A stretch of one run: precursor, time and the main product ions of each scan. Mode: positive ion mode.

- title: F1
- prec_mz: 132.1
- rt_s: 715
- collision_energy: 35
[86.3, 100]
$$$$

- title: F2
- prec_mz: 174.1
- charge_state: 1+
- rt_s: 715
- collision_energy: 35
[153.1, 100]
[115.2, 95]
[156.2, 91]
[128.2, 77]
[132.2, 56]
[164.8, 51]
[157.3, 38]
[151.7, 38]
[146.2, 29]
[114.2, 19]
[145.1, 16]
[159.3, 15]
[72.3, 11]
[130.0, 11]
[73.3, 8]
[143.3, 8]
[165.6, 7]
[139.4, 6]
$$$$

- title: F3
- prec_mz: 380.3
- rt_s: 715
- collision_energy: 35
[312.0, 100]
[249.1, 16]
[173.1, 1]
$$$$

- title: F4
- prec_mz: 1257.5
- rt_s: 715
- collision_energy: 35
[1103.7, 100]
[1089.9, 44]
$$$$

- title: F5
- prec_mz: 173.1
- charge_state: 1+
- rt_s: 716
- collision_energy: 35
[155.2, 100]
[145.2, 77]
[132.2, 63]
[156.3, 53]
[164.1, 52]
[117.2, 51]
[127.2, 41]
[131.2, 36]
[59.4, 23]
[143.3, 23]
[150.2, 22]
[130.4, 22]
[152.6, 17]
[116.3, 13]
[115.1, 11]
[99.3, 11]
[128.3, 8]
[101.4, 7]
$$$$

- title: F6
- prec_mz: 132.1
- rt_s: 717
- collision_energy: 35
[86.3, 100]
$$$$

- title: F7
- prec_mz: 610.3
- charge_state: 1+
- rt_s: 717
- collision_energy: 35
[449.2, 100]
[398.2, 93]
[397.2, 72]
[448.2, 70]
[578.2, 30]
[195.1, 19]
[366.3, 13]
[437.3, 11]
[368.1, 10]
[436.2, 10]
[577.3, 10]
[365.2, 10]
[236.3, 8]
[369.2, 7]
[196.2, 5]
[592.3, 4]
[174.1, 3]
[435.2, 3]
$$$$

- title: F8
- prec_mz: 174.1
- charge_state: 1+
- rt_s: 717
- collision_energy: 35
[115.3, 100]
[157.3, 69]
[128.3, 38]
[164.9, 30]
[156.1, 21]
[132.2, 18]
[143.7, 15]
[153.2, 12]
[72.4, 12]
[152.4, 11]
[114.2, 9]
[73.3, 7]
[146.3, 7]
[159.4, 6]
[118.4, 5]
[162.2, 4]
[151.2, 4]
[116.3, 3]
$$$$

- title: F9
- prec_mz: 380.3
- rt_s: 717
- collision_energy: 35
[312.0, 100]
[249.1, 13]
$$$$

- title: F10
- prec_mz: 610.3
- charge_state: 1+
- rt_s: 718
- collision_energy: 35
[398.2, 100]
[449.2, 98]
[448.2, 59]
[397.2, 53]
[578.2, 41]
[195.2, 18]
[366.2, 13]
[437.2, 11]
[369.2, 11]
[196.2, 7]
[365.1, 7]
[436.2, 7]
[435.4, 6]
[368.2, 6]
[593.2, 5]
[236.2, 5]
[592.3, 5]
[237.3, 3]
$$$$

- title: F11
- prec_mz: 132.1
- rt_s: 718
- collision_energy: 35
[86.3, 100]
$$$$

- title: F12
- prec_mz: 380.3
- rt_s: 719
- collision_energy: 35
[311.9, 100]
[249.0, 9]
$$$$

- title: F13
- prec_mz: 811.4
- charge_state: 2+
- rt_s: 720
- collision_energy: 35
[736.9, 100]
[680.3, 40]
[788.5, 18]
[1165.6, 18]
[681.0, 12]
[666.2, 11]
[722.7, 8]
[1164.5, 8]
[1222.5, 8]
[1066.5, 7]
[794.1, 5]
[1166.5, 5]
[737.9, 4]
[793.3, 4]
[1065.4, 4]
[995.5, 3]
[667.1, 3]
[727.8, 3]
$$$$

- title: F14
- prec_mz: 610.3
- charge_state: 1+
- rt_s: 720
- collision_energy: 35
[398.2, 100]
[449.2, 92]
[448.2, 51]
[397.2, 42]
[578.3, 42]
[195.2, 14]
[366.2, 11]
[437.3, 10]
[368.4, 10]
[236.3, 9]
[436.1, 8]
[369.4, 8]
[196.3, 7]
[365.2, 6]
[592.3, 5]
[577.3, 5]
[337.3, 3]
[237.3, 3]
$$$$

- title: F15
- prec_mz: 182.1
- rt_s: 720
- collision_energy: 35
[165.1, 100]
[136.2, 26]
$$$$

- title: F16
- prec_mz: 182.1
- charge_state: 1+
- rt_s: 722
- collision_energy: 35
[165.1, 100]
[136.2, 26]
$$$$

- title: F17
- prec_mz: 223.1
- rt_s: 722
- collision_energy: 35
[152.2, 100]
[195.1, 90]
[166.3, 76]
[177.1, 44]
[205.2, 40]
[153.3, 38]
[207.2, 25]
[179.2, 13]
[187.2, 11]
[166.9, 9]
[163.3, 7]
[135.5, 6]
[157.4, 5]
[212.8, 5]
[181.2, 5]
[188.0, 5]
[208.9, 4]
[178.1, 4]
$$$$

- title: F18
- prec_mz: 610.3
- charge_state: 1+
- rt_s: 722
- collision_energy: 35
[398.2, 100]
[449.2, 91]
[448.2, 61]
[397.2, 48]
[578.2, 35]
[366.2, 14]
[195.2, 11]
[369.3, 10]
[437.2, 9]
[436.2, 9]
[368.2, 7]
[365.2, 6]
[237.2, 5]
[196.2, 5]
[236.2, 4]
[593.2, 4]
[592.3, 4]
[577.3, 4]
$$$$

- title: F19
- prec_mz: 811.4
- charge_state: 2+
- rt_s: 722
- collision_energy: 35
[736.7, 100]
[680.5, 48]
[737.5, 25]
[1165.5, 19]
[788.3, 15]
[679.8, 15]
[666.2, 14]
[723.0, 13]
[793.5, 12]
[1222.6, 8]
[1164.5, 7]
[1066.4, 7]
[722.4, 6]
[1065.5, 5]
[789.0, 5]
[727.7, 4]
[728.5, 4]
[1223.6, 3]
$$$$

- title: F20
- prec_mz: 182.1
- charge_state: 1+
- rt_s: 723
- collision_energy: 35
[165.1, 100]
[136.2, 24]
$$$$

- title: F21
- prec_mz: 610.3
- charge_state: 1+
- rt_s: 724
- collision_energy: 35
[449.3, 100]
[398.2, 84]
[448.2, 45]
[397.2, 45]
[578.3, 36]
[195.2, 15]
[366.2, 14]
[437.2, 10]
[369.2, 7]
[365.3, 7]
[436.1, 6]
[368.2, 5]
[196.2, 4]
[592.2, 4]
[367.2, 4]
[593.2, 3]
[337.2, 3]
[236.2, 3]
$$$$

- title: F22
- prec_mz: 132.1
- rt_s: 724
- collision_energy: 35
[86.3, 100]
$$$$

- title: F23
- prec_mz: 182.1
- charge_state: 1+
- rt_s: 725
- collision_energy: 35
[165.1, 100]
[136.2, 25]
$$$$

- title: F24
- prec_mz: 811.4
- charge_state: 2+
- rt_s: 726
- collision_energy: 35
[737.1, 100]
[680.3, 61]
[788.5, 21]
[736.4, 18]
[1165.5, 17]
[666.2, 16]
[722.8, 13]
[793.7, 9]
[1066.4, 8]
[1166.5, 8]
[1164.5, 7]
[1222.5, 6]
[1065.5, 6]
[723.5, 5]
[666.9, 5]
[995.5, 5]
[728.1, 5]
[1067.4, 3]
$$$$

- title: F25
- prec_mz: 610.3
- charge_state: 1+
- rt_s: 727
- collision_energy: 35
[449.2, 100]
[398.2, 97]
[448.2, 50]
[397.2, 43]
[578.3, 35]
[366.2, 16]
[195.2, 16]
[437.2, 12]
[369.2, 8]
[436.3, 7]
[365.2, 7]
[577.7, 6]
[196.2, 6]
[236.2, 5]
[368.2, 5]
[349.2, 4]
[237.3, 4]
[435.2, 4]
$$$$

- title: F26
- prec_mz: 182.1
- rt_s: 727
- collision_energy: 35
[165.1, 100]
[136.2, 26]
$$$$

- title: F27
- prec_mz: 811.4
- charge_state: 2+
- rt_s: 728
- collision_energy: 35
[736.9, 100]
[680.2, 41]
[788.4, 17]
[1165.5, 14]
[666.4, 14]
[681.0, 13]
[722.8, 10]
[793.6, 8]
[1164.5, 8]
[728.2, 6]
[1222.6, 6]
[1166.5, 5]
[1066.4, 4]
[1065.3, 4]
[723.4, 4]
[794.7, 3]
[995.5, 3]
[1221.5, 3]
$$$$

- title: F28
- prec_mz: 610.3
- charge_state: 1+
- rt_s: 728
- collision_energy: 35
[398.2, 100]
[448.2, 96]
[449.1, 96]
[397.2, 82]
[578.4, 35]
[195.1, 22]
[577.4, 16]
[437.1, 14]
[436.2, 13]
[366.2, 13]
[365.3, 12]
[368.0, 12]
[369.3, 9]
[236.1, 9]
[196.3, 7]
[592.2, 4]
[593.2, 4]
[224.2, 3]
$$$$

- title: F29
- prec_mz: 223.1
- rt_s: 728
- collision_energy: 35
[152.1, 100]
[166.3, 93]
[195.1, 59]
[153.2, 56]
[207.1, 43]
[205.2, 40]
[177.2, 23]
[179.3, 16]
[200.2, 14]
[137.1, 9]
[187.0, 7]
[160.2, 7]
[159.0, 6]
[182.2, 6]
[163.4, 5]
[167.3, 4]
[209.1, 4]
[74.3, 4]
$$$$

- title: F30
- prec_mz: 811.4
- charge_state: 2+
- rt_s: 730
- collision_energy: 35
[737.0, 100]
[680.4, 64]
[788.4, 19]
[666.4, 15]
[736.3, 15]
[1165.5, 14]
[722.8, 14]
[1066.5, 9]
[1222.5, 9]
[1164.5, 8]
[793.8, 7]
[723.4, 6]
[737.9, 4]
[995.5, 4]
[1166.6, 4]
[1065.4, 4]
[1221.4, 4]
[681.4, 4]
$$$$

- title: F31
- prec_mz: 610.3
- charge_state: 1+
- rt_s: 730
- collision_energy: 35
[398.2, 100]
[449.3, 91]
[448.3, 62]
[397.2, 53]
[578.2, 32]
[195.1, 15]
[366.2, 12]
[369.2, 12]
[437.2, 11]
[436.2, 9]
[365.2, 9]
[196.2, 7]
[236.2, 7]
[577.2, 6]
[368.2, 6]
[592.3, 4]
[237.3, 4]
[593.3, 3]
$$$$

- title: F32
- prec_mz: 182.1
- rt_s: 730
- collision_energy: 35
[165.1, 100]
[136.2, 26]
$$$$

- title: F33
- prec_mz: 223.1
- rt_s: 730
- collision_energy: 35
[152.1, 100]
[153.2, 89]
[195.1, 66]
[205.1, 61]
[166.3, 58]
[207.1, 49]
[177.2, 23]
[159.2, 16]
[167.2, 13]
[179.3, 11]
[137.3, 10]
[181.0, 9]
[145.3, 9]
[168.4, 9]
[192.6, 8]
[149.0, 8]
[163.3, 7]
[187.0, 7]
$$$$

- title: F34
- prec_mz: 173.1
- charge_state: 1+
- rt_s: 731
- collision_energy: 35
[155.2, 100]
[132.1, 84]
[145.3, 61]
[156.3, 60]
[117.3, 36]
[164.2, 31]
[143.4, 25]
[127.2, 24]
[114.3, 19]
[116.3, 17]
[152.2, 15]
[95.3, 12]
[97.4, 11]
[150.3, 10]
[137.2, 10]
[130.6, 9]
[89.3, 8]
[161.0, 7]
$$$$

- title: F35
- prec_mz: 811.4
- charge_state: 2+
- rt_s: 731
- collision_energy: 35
[737.0, 100]
[680.2, 53]
[736.4, 24]
[722.9, 19]
[1165.6, 18]
[666.2, 18]
[788.2, 16]
[681.0, 16]
[793.7, 11]
[1164.5, 10]
[1222.5, 8]
[737.9, 8]
[728.0, 7]
[788.9, 6]
[1066.5, 6]
[995.5, 5]
[1166.6, 4]
[1221.5, 4]
$$$$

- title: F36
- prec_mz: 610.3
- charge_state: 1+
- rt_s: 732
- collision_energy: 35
[398.3, 100]
[449.2, 95]
[448.2, 75]
[397.3, 68]
[578.2, 34]
[195.2, 16]
[366.2, 14]
[369.2, 12]
[437.2, 11]
[436.2, 10]
[365.2, 10]
[236.2, 9]
[368.2, 7]
[196.2, 6]
[592.2, 6]
[577.3, 5]
[237.2, 4]
[174.1, 4]
$$$$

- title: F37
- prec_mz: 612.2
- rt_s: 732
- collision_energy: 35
[450.3, 100]
[399.3, 84]
[449.4, 66]
[398.2, 53]
[451.3, 38]
[579.3, 24]
[397.2, 22]
[400.3, 19]
[580.2, 19]
[448.1, 18]
[196.3, 16]
[367.3, 14]
[195.1, 13]
[437.1, 11]
[438.1, 11]
[594.2, 10]
[197.3, 9]
[368.5, 6]
$$$$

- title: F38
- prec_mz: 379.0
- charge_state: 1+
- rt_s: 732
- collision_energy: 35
[310.9, 100]
[310.0, 32]
$$$$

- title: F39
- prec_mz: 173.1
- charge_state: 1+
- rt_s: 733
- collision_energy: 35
[155.1, 100]
[132.2, 83]
[152.4, 71]
[145.3, 56]
[156.2, 46]
[131.3, 36]
[127.1, 33]
[163.9, 32]
[117.2, 24]
[59.3, 23]
[130.3, 20]
[150.3, 20]
[104.4, 16]
[151.1, 14]
[143.3, 12]
[114.3, 10]
[113.2, 9]
[164.7, 9]
$$$$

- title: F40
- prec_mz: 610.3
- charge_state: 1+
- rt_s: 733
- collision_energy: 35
[449.2, 100]
[398.3, 99]
[448.2, 66]
[397.2, 54]
[578.3, 41]
[195.1, 16]
[366.2, 14]
[437.3, 11]
[365.2, 9]
[369.2, 9]
[436.3, 9]
[368.2, 7]
[236.3, 6]
[196.2, 5]
[577.4, 5]
[592.2, 5]
[435.2, 4]
[237.2, 4]
$$$$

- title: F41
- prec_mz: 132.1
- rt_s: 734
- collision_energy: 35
[86.3, 100]
$$$$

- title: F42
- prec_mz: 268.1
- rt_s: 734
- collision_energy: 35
[136.2, 100]
$$$$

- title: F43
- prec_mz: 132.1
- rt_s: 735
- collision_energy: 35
[86.3, 100]
$$$$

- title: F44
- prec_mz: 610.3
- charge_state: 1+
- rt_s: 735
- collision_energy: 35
[398.2, 100]
[449.2, 95]
[448.2, 51]
[397.3, 48]
[578.3, 34]
[195.1, 14]
[437.2, 11]
[366.2, 10]
[436.1, 10]
[369.1, 7]
[196.2, 7]
[368.2, 6]
[365.1, 6]
[236.1, 5]
[593.2, 4]
[337.2, 3]
[577.3, 3]
[592.3, 3]
$$$$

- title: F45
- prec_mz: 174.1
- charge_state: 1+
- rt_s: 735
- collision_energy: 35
[128.2, 100]
[156.1, 87]
[153.2, 54]
[132.4, 50]
[114.3, 44]
[146.3, 42]
[164.9, 33]
[153.8, 31]
[145.3, 29]
[162.2, 24]
[157.1, 16]
[102.1, 12]
[118.5, 12]
[155.4, 11]
[158.9, 10]
[133.3, 9]
[131.4, 8]
[129.4, 7]
$$$$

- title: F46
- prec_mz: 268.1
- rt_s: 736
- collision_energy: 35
[136.2, 100]
[240.0, 1]
$$$$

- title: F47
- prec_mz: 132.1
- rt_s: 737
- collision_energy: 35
[86.2, 100]
$$$$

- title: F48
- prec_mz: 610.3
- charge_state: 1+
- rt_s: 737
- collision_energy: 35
[449.3, 100]
[398.2, 91]
[448.2, 69]
[397.2, 64]
[578.3, 34]
[195.2, 18]
[437.2, 13]
[366.3, 12]
[436.2, 10]
[368.2, 10]
[236.2, 8]
[369.3, 8]
[365.2, 7]
[577.2, 7]
[592.3, 5]
[196.1, 4]
[237.2, 4]
[337.2, 4]
$$$$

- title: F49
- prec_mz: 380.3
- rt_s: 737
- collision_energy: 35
[312.0, 100]
[249.0, 22]
[173.2, 2]
$$$$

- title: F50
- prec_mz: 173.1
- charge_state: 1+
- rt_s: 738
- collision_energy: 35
[155.1, 100]
[132.1, 96]
[104.3, 68]
[131.2, 60]
[152.1, 48]
[156.2, 48]
[127.2, 47]
[145.3, 39]
[117.3, 37]
[164.1, 31]
[113.4, 30]
[59.4, 25]
[87.2, 24]
[130.3, 23]
[114.4, 22]
[150.2, 18]
[152.8, 18]
[99.1, 17]
$$$$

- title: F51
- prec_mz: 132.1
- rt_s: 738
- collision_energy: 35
[86.3, 100]
$$$$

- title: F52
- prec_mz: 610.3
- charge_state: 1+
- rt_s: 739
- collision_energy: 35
[398.2, 100]
[449.3, 96]
[397.2, 59]
[448.2, 54]
[578.2, 30]
[195.2, 18]
[366.2, 11]
[369.3, 11]
[368.1, 10]
[437.2, 9]
[365.2, 9]
[436.2, 8]
[236.3, 7]
[196.1, 7]
[593.3, 5]
[577.2, 5]
[592.4, 4]
[237.2, 4]
$$$$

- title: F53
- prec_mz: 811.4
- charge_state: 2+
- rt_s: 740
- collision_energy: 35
[736.8, 100]
[680.5, 55]
[788.5, 20]
[737.5, 18]
[1165.5, 16]
[722.8, 16]
[666.2, 13]
[793.5, 11]
[679.8, 10]
[1222.6, 8]
[1164.5, 8]
[1066.5, 6]
[1166.5, 6]
[667.0, 5]
[727.9, 5]
[723.4, 5]
[995.3, 4]
[1065.4, 4]
$$$$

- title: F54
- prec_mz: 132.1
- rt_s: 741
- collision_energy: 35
[86.3, 100]
$$$$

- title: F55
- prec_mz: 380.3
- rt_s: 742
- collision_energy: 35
[311.9, 100]
[249.1, 15]
$$$$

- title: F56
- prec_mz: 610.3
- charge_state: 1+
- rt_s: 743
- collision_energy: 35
[398.2, 100]
[449.2, 97]
[448.2, 53]
[397.2, 49]
[578.4, 26]
[195.1, 18]
[577.8, 13]
[366.3, 12]
[437.2, 12]
[369.3, 12]
[236.2, 10]
[436.1, 8]
[365.3, 7]
[196.2, 6]
[368.2, 6]
[592.3, 4]
[337.2, 4]
[593.2, 4]
$$$$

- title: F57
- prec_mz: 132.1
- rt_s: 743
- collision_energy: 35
[86.3, 100]
$$$$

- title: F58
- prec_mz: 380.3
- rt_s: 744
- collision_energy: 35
[311.9, 100]
[249.2, 8]
$$$$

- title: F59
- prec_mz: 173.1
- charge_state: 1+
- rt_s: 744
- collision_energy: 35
[164.2, 100]
[155.1, 90]
[132.2, 73]
[156.2, 56]
[145.2, 52]
[152.8, 39]
[131.3, 35]
[150.4, 31]
[127.0, 31]
[152.1, 31]
[117.3, 28]
[104.3, 28]
[59.3, 23]
[130.5, 21]
[143.1, 19]
[128.5, 16]
[116.3, 14]
[99.3, 13]
$$$$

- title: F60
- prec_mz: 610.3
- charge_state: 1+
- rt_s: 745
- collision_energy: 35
[449.2, 100]
[398.2, 84]
[397.2, 52]
[448.2, 50]
[578.3, 28]
[437.2, 14]
[195.2, 13]
[366.2, 12]
[368.2, 8]
[369.3, 8]
[436.2, 7]
[365.2, 7]
[577.5, 6]
[236.2, 6]
[196.2, 5]
[592.2, 4]
[237.2, 4]
[593.2, 3]
$$$$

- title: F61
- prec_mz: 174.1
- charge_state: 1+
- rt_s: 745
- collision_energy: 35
[153.3, 100]
[128.2, 77]
[165.0, 51]
[156.2, 44]
[114.2, 35]
[132.1, 34]
[143.7, 22]
[146.3, 21]
[162.2, 20]
[154.3, 14]
[173.8, 13]
[130.3, 12]
[133.3, 11]
[118.3, 11]
[129.3, 10]
[160.7, 10]
[152.4, 8]
[145.3, 6]
$$$$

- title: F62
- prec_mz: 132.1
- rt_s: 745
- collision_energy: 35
[86.2, 100]
$$$$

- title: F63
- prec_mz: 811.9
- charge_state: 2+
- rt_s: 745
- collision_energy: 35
[737.5, 100]
[736.8, 64]
[681.0, 58]
[680.2, 31]
[1166.6, 22]
[788.8, 21]
[794.1, 16]
[666.9, 15]
[1165.5, 14]
[723.5, 13]
[1223.5, 10]
[666.1, 9]
[789.5, 9]
[1067.5, 7]
[1222.5, 7]
[1164.5, 7]
[722.7, 7]
[1066.5, 6]
$$$$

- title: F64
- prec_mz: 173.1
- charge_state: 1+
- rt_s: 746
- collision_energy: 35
[155.1, 100]
[132.2, 72]
[164.2, 43]
[127.2, 36]
[156.2, 33]
[152.4, 32]
[145.3, 30]
[130.6, 27]
[131.4, 26]
[117.3, 19]
[104.4, 18]
[59.4, 17]
[128.2, 12]
[115.1, 9]
[69.4, 9]
[113.2, 9]
[149.4, 8]
[143.5, 8]
$$$$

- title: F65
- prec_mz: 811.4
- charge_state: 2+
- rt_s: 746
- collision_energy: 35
[736.9, 100]
[680.5, 40]
[788.5, 18]
[1165.5, 16]
[666.5, 12]
[679.8, 12]
[722.7, 11]
[1164.5, 7]
[1066.4, 7]
[793.8, 6]
[728.1, 6]
[1166.5, 6]
[1222.6, 6]
[793.2, 5]
[1221.6, 4]
[1065.4, 4]
[723.5, 3]
[681.3, 3]
$$$$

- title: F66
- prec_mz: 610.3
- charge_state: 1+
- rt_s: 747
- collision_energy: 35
[398.2, 100]
[449.2, 97]
[448.2, 73]
[397.2, 68]
[578.2, 34]
[195.1, 20]
[366.2, 13]
[436.3, 11]
[369.2, 10]
[365.2, 10]
[437.2, 10]
[368.2, 9]
[236.2, 9]
[577.2, 7]
[196.1, 6]
[593.3, 5]
[237.2, 4]
[592.3, 4]
$$$$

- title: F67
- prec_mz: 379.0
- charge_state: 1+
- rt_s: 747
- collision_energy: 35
[311.0, 100]
[310.1, 40]
$$$$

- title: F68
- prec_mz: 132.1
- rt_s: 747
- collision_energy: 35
[86.2, 100]
$$$$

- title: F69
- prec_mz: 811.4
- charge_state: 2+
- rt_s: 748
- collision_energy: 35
[736.8, 100]
[680.3, 51]
[737.5, 33]
[788.3, 15]
[1165.5, 15]
[680.9, 15]
[666.2, 14]
[722.8, 12]
[793.7, 10]
[1164.7, 10]
[1222.5, 7]
[1066.4, 7]
[789.0, 6]
[1166.5, 6]
[666.9, 6]
[1221.6, 6]
[727.9, 5]
[723.5, 5]
$$$$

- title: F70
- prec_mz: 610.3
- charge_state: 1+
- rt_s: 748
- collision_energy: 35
[398.2, 100]
[449.1, 89]
[448.2, 54]
[397.2, 46]
[578.2, 38]
[437.2, 14]
[366.2, 12]
[195.1, 12]
[365.2, 10]
[369.2, 9]
[236.3, 8]
[196.2, 8]
[436.1, 6]
[368.2, 6]
[592.2, 5]
[237.3, 5]
[593.2, 4]
[577.2, 3]
$$$$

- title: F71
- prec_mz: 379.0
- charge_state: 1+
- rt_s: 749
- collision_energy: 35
[310.9, 100]
[310.0, 33]
$$$$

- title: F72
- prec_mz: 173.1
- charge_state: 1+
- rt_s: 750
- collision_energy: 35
[155.1, 100]
[132.2, 84]
[164.1, 70]
[156.2, 63]
[152.4, 44]
[127.2, 38]
[131.4, 32]
[145.3, 29]
[117.2, 24]
[130.3, 19]
[150.0, 18]
[69.3, 16]
[99.3, 16]
[59.3, 16]
[173.0, 13]
[128.4, 12]
[129.4, 11]
[115.2, 10]
$$$$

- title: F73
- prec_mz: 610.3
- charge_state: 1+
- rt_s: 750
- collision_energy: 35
[449.2, 100]
[398.2, 97]
[397.2, 46]
[448.2, 43]
[578.3, 33]
[195.2, 13]
[366.2, 11]
[369.3, 11]
[437.2, 9]
[436.3, 6]
[368.2, 5]
[236.2, 5]
[435.4, 4]
[196.2, 4]
[593.3, 3]
[414.4, 3]
[561.0, 3]
[367.4, 3]
$$$$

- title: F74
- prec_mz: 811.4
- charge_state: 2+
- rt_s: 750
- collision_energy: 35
[736.7, 100]
[680.2, 47]
[737.5, 29]
[788.5, 18]
[1165.5, 18]
[681.0, 15]
[666.2, 13]
[722.7, 13]
[793.9, 12]
[1164.7, 11]
[1222.7, 10]
[1066.5, 7]
[1065.5, 6]
[728.1, 6]
[1166.6, 5]
[1221.7, 4]
[667.0, 4]
[995.4, 4]
$$$$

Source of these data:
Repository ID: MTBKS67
